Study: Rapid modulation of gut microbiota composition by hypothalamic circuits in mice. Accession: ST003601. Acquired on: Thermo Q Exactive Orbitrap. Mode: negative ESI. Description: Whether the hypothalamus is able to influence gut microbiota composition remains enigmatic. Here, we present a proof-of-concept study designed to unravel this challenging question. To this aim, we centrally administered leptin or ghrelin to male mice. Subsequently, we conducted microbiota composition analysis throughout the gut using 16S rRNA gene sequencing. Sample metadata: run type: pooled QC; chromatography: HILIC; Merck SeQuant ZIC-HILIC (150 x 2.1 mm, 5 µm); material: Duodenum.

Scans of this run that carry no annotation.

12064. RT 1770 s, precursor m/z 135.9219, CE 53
56.1819=6; 61.9883=100; 72.3940=6; 73.6550=6; 76.5661=7; 79.2628=7; 84.1601=7; 91.2661=7; 91.9931=11

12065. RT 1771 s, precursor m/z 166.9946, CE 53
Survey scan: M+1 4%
62.7860=20; 65.6500=19; 68.9959=100; 82.1736=19; 108.0777=20

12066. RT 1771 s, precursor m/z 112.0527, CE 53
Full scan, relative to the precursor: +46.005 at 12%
52.9896=21; 55.0508=23; 60.0263=20; 65.9757=21; 75.9940=23; 91.9927=38; 112.0531=100

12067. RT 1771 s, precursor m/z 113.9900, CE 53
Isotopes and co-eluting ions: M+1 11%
50.2976=41; 68.9961=100; 69.9988=42; 73.4456=34; 74.5286=36; 83.0703=38; 85.7619=39; 95.6475=39

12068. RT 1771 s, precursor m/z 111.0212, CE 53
51.6919=42; 53.6769=53; 59.7503=53; 64.2621=55; 78.9596=100

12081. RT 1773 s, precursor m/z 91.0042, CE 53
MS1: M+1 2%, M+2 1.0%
53.1405=88; 58.5267=91; 71.5414=100

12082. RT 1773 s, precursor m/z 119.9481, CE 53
61.9884=100; 91.9932=1; 119.9484=1

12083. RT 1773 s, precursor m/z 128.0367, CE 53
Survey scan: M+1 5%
52.4386=8; 52.4708=8; 57.2674=7; 58.5372=8; 70.2912=8; 76.4301=8; 79.1762=9; 79.7543=9; 108.9991=9; 128.0368=100

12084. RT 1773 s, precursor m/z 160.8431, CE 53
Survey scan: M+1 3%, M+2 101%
64.9487=9; 91.9929=11; 103.0867=12; 160.8435=100

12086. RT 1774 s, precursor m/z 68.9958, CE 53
50.3030=92; 51.0590=100; 67.1957=93

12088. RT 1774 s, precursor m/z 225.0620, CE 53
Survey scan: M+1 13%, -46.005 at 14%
65.8906=75; 67.3182=69; 78.3654=74; 80.5443=75; 84.7600=74; 91.9912=85; 96.1651=76; 163.2412=86; 180.2390=85; 184.1348=86; 212.6989=100

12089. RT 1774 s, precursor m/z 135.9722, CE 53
51.9712=6; 61.9884=100; 91.9914=14; 135.9720=14
